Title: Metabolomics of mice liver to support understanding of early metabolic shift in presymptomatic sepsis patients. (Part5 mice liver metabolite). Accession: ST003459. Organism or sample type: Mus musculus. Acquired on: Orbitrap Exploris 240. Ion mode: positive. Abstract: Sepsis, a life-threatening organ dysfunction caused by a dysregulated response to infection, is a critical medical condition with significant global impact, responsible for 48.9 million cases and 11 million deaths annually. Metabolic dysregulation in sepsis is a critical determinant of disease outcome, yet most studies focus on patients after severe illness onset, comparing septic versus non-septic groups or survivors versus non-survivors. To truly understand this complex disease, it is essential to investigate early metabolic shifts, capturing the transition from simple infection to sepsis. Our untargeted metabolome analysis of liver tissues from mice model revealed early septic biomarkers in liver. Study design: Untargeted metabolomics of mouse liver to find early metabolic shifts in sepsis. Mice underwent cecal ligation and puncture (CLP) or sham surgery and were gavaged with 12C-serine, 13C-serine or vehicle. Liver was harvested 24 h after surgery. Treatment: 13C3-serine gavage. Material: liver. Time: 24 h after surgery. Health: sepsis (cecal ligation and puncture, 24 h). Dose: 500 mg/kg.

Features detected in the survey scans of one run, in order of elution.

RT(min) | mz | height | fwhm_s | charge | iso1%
1.29 | 237.181 | 8.2e5 | 4 | 1 | 15
1.29 | 134.961 | 2.1e5 | 18 | - | -
1.29 | 156.042 | 2.0e5 | 4 | - | -
1.29 | 140.068 | 2.0e5 | 4 | - | -
1.29 | 132.102 | 1.2e5 | 10 | - | -
1.30 | 159.076 | 4.3e5 | 3 | - | -
1.30 | 176.103 | 3.8e5 | 3 | - | -
1.30 | 249.037 | 1.4e5 | 5 | - | -
1.31 | 166.053 | 6.9e5 | 3 | - | -
1.31 | 262.103 | 4.1e5 | 3 | - | -
1.31 | 233.063 | 3.4e5 | 5 | - | -
1.31 | 363.235 | 2.9e5 | 2 | - | -
1.31 | 210.097 | 1.8e5 | 4 | - | -
1.31 | 228.108 | 1.6e5 | 2 | - | -
1.32 | 168.087 | 8.4e5 | 3 | - | -
1.32 | 104.071 | 3.9e5 | 2 | - | -
1.32 | 146.081 | 2.5e5 | 4 | - | -
1.32 | 133.050 | 2.2e5 | 3 | - | -
1.32 | 189.016 | 1.9e5 | 3 | - | -
1.32 | 164.128 | 1.5e5 | 3 | - | -
1.33 | 186.076 | 1.3e6 | 3 | 1 | 11
1.33 | 198.089 | 1.3e6 | 3 | 1 | 7
1.33 | 222.097 | 1.1e6 | 3 | - | -
1.33 | 138.055 | 4.8e5 | 2 | - | -
1.33 | 168.066 | 4.3e5 | 3 | - | -
1.33 | 150.076 | 2.8e5 | 3 | - | -
1.33 | 144.066 | 2.1e5 | 4 | - | -
1.34 | 218.113 | 1.3e6 | 3 | - | -
1.34 | 177.087 | 5.3e5 | 3 | - | -
1.34 | 201.087 | 1.3e5 | 3 | - | -
1.34 | 163.940 | 1.3e5 | 15 | - | -
1.35 | 370.074 | 5.3e5 | 3 | - | -
1.35 | 90.055 | 4.2e5 | 4 | - | -
1.36 | 69.034 | 5.7e5 | 3 | - | -
1.36 | 276.167 | 4.9e5 | 3 | - | -
1.36 | 170.092 | 4.8e5 | 2 | - | -
1.36 | 159.051 | 4.2e5 | 3 | - | -
1.36 | 144.102 | 3.6e5 | 2 | - | -
1.36 | 181.033 | 1.9e5 | 3 | - | -
1.39 | 332.274 | 1.2e6 | 2 | - | -
1.39 | 69.137 | 7.8e5 | 3 | - | -
1.39 | 172.166 | 5.9e5 | 3 | - | -
1.39 | 111.148 | 4.0e5 | 3 | - | -
1.39 | 73.969 | 3.5e5 | 28 | - | -
1.39 | 191.102 | 2.4e5 | 4 | - | -
1.39 | 279.191 | 2.4e5 | 2 | - | -
1.39 | 115.963 | 1.4e5 | 196 | - | -
1.39 | 66.115 | 1.3e5 | 4 | - | -
1.39 | 68.130 | 1.2e5 | 3 | - | -
1.40 | 85.028 | 1.3e6 | 3 | - | -
1.40 | 163.110 | 1.2e6 | 3 | - | -
1.40 | 203.086 | 7.1e5 | 3 | - | -
1.40 | 313.310 | 2.1e5 | 299 | - | -
1.40 | 275.135 | 1.9e5 | 3 | - | -
1.40 | 158.962 | 1.7e5 | 5 | - | -
1.40 | 72.081 | 1.5e5 | 10 | - | -
1.40 | 74.953 | 1.3e5 | 5 | - | -
1.40 | 215.093 | 1.3e5 | 16 | - | -
1.40 | 175.988 | 1.2e5 | 7 | - | -
1.40 | 68.129 | 1.1e5 | 3 | - | -
1.41 | 69.045 | 5.5e5 | 7 | - | -
1.41 | 188.176 | 4.3e5 | 2 | - | -
1.41 | 560.078 | 2.7e5 | 3 | - | -
1.41 | 263.087 | 2.5e5 | 2 | - | -
1.41 | 118.943 | 1.8e5 | 24 | - | -
1.41 | 129.066 | 1.1e5 | 7 | - | -
1.42 | 203.052 | 2.1e5 | 3 | - | -
1.42 | 247.042 | 1.5e5 | 4 | - | -
1.42 | 147.076 | 1.3e5 | 3 | - | -
1.43 | 120.102 | 1.1e6 | 10 | 1 | 7
1.43 | 138.055 | 5.0e5 | 2 | - | -
1.43 | 235.092 | 3.0e5 | 5 | - | -
1.44 | 304.162 | 5.5e5 | 3 | - | -
1.46 | 222.097 | 7.1e5 | 6 | 1 | 9
1.46 | 278.128 | 3.2e5 | 3 | - | -
1.46 | 221.113 | 2.5e5 | 2 | - | -
1.46 | 205.082 | 2.0e5 | 3 | - | -
1.47 | 215.995 | 6.9e5 | 3 | - | -
1.47 | 161.092 | 5.2e5 | 3 | - | -
1.47 | 162.076 | 5.0e5 | 3 | - | -
1.47 | 357.123 | 1.9e5 | 3 | - | -
1.49 | 120.066 | 3.3e5 | 3 | - | -
1.49 | 249.063 | 1.4e5 | 2 | - | -
1.50 | 168.066 | 1.2e6 | 4 | - | -
1.50 | 173.042 | 5.9e5 | 3 | - | -
1.50 | 260.053 | 4.4e5 | 3 | 1 | 12
1.50 | 144.066 | 3.8e5 | 6 | 1 | 7
1.50 | 126.055 | 3.6e5 | 4 | - | -
1.50 | 168.087 | 3.6e5 | 3 | - | -
1.50 | 465.169 | 2.4e5 | 3 | - | -
1.50 | 150.076 | 2.0e5 | 3 | - | -
1.50 | 115.087 | 1.2e5 | 3 | - | -
1.51 | 176.128 | 5.6e5 | 3 | - | -
1.51 | 69.045 | 5.6e5 | 8 | - | -
1.54 | 166.107 | 5.4e5 | 2 | - | -
1.54 | 87.055 | 1.4e5 | 3 | - | -
1.54 | 130.050 | 1.3e5 | 4 | - | -
1.54 | 384.150 | 1.2e5 | 3 | - | -
1.55 | 191.103 | 1.2e6 | 2 | - | -
1.55 | 100.076 | 1.1e6 | 3 | - | -
1.55 | 201.087 | 1.1e6 | 2 | 1 | 13
1.55 | 219.097 | 1.0e6 | 2 | - | -
1.55 | 87.044 | 9.5e5 | 3 | - | -
1.55 | 249.108 | 8.5e5 | 2 | - | -
1.55 | 430.106 | 8.2e5 | 2 | - | -
1.55 | 134.027 | 7.8e5 | 2 | - | -
1.55 | 276.119 | 6.2e5 | 2 | - | -
1.55 | 218.113 | 5.9e5 | 3 | - | -
1.55 | 244.166 | 5.7e5 | 2 | - | -
1.55 | 162.956 | 5.6e5 | 3 | - | -
1.55 | 317.193 | 5.6e5 | 2 | - | -
1.55 | 263.087 | 5.0e5 | 2 | - | -
1.55 | 102.055 | 4.1e5 | 3 | - | -
1.55 | 200.103 | 3.8e5 | 3 | - | -
1.55 | 387.145 | 3.6e5 | 2 | - | -
1.55 | 133.074 | 3.5e5 | 3 | - | -
1.55 | 148.060 | 3.0e5 | 2 | - | -
1.55 | 298.151 | 3.0e5 | 3 | - | -
1.55 | 405.198 | 2.8e5 | 2 | - | -
1.55 | 157.061 | 2.6e5 | 2 | - | -
1.55 | 88.022 | 2.5e5 | 3 | - | -
1.55 | 481.014 | 2.5e5 | 2 | - | -
1.55 | 203.102 | 2.5e5 | 3 | - | -
1.55 | 163.940 | 2.5e5 | 3 | - | -
1.55 | 161.092 | 2.4e5 | 3 | - | -
1.55 | 250.086 | 2.3e5 | 4 | - | -
1.55 | 258.109 | 2.0e5 | 3 | - | -
1.55 | 172.992 | 2.0e5 | 25 | - | -
1.55 | 333.188 | 2.0e5 | 2 | - | -
1.55 | 177.956 | 1.9e5 | 33 | - | -
1.55 | 276.192 | 1.9e5 | 2 | - | -
1.55 | 227.114 | 1.8e5 | 2 | - | -
1.55 | 162.076 | 1.8e5 | 3 | - | -
1.55 | 187.071 | 1.7e5 | 3 | - | -
1.55 | 188.128 | 1.6e5 | 3 | - | -
1.55 | 267.101 | 1.5e5 | 2 | - | -
1.55 | 404.226 | 1.4e5 | 2 | - | -
1.55 | 328.162 | 1.4e5 | 2 | - | -
1.55 | 90.971 | 1.3e5 | 6 | - | -
1.55 | 262.103 | 1.3e5 | 3 | - | -
1.55 | 362.167 | 1.2e5 | 2 | - | -
1.56 | 244.129 | 1.4e5 | 3 | - | -
1.57 | 210.061 | 9.9e5 | 3 | 1 | 7
1.57 | 255.145 | 5.7e5 | 3 | - | -
1.57 | 104.107 | 5.0e5 | 10 | - | -
1.57 | 215.016 | 2.6e5 | 3 | - | -
1.57 | 292.103 | 1.3e5 | 3 | - | -
1.58 | 102.091 | 3.7e5 | 4 | - | -
1.58 | 88.076 | 2.4e5 | 5 | - | -
1.58 | 193.064 | 2.2e5 | 3 | - | -
1.58 | 169.097 | 1.2e5 | 3 | - | -
1.61 | 132.102 | 4.1e5 | 4 | - | -
1.61 | 292.018 | 3.1e5 | 4 | - | -
1.61 | 521.106 | 3.1e5 | 3 | 1 | 22
1.61 | 252.078 | 1.9e5 | 3 | - | -
1.61 | 294.016 | 1.3e5 | 4 | - | -
1.62 | 277.103 | 6.2e5 | 3 | 1 | 11
1.62 | 259.092 | 4.8e5 | 3 | 1 | 10
1.62 | 246.091 | 1.2e5 | 4 | - | -
1.64 | 116.107 | 1.2e5 | 4 | - | -
1.65 | 217.118 | 2.6e5 | 4 | - | -
1.65 | 175.108 | 1.5e5 | 4 | - | -
1.67 | 288.228 | 4.0e5 | 4 | 1 | 15
1.68 | 88.076 | 2.4e5 | 8 | - | -
1.68 | 188.115 | 1.2e5 | 4 | - | -
1.69 | 260.172 | 1.7e5 | 3 | - | -
1.72 | 141.066 | 7.9e5 | 4 | 1 | 7
1.72 | 189.123 | 5.0e5 | 3 | 1 | 8
1.72 | 248.113 | 3.1e5 | 4 | - | -
1.72 | 263.889 | 1.9e5 | 13 | - | -
1.73 | 248.160 | 1.7e5 | 4 | - | -
1.75 | 117.959 | 1.4e6 | 21 | - | -
1.75 | 88.076 | 2.7e5 | 9 | - | -
1.75 | 302.067 | 2.0e5 | 3 | - | -
1.75 | 204.147 | 2.0e5 | 3 | - | -
1.76 | 198.087 | 1.0e6 | 3 | 1 | 9
1.76 | 80.049 | 8.8e5 | 7 | - | -
1.76 | 281.107 | 2.9e5 | 3 | - | -
1.76 | 462.825 | 1.3e5 | 11 | 1 | 17
1.78 | 187.108 | 7.9e5 | 4 | 1 | 10
1.78 | 232.129 | 7.4e5 | 4 | 1 | 9
1.78 | 317.193 | 3.3e5 | 3 | 1 | 11
1.78 | 147.076 | 2.0e5 | 3 | - | -
1.79 | 173.092 | 1.6e5 | 3 | - | -
1.80 | 375.710 | 1.8e5 | 3 | - | -
1.80 | 278.117 | 1.5e5 | 3 | - | -
1.80 | 360.224 | 1.5e5 | 4 | - | -
1.80 | 187.629 | 1.1e5 | 5 | - | -
1.81 | 253.130 | 3.1e5 | 3 | - | -
1.82 | 160.133 | 1.1e6 | 3 | 1 | 8
1.82 | 218.011 | 4.5e5 | 3 | - | -
1.82 | 363.151 | 3.0e5 | 3 | - | -
1.83 | 389.104 | 3.3e5 | 2 | - | -
1.83 | 431.236 | 1.6e5 | 2 | - | -
1.83 | 101.060 | 1.2e5 | 5 | - | -
1.85 | 278.153 | 1.3e6 | 3 | 1 | 11
1.85 | 177.087 | 1.1e6 | 3 | - | -
1.86 | 418.157 | 7.3e5 | 5 | 1 | 19
1.87 | 222.112 | 1.1e6 | 6 | 1 | 13
1.87 | 144.048 | 9.5e5 | 3 | - | -
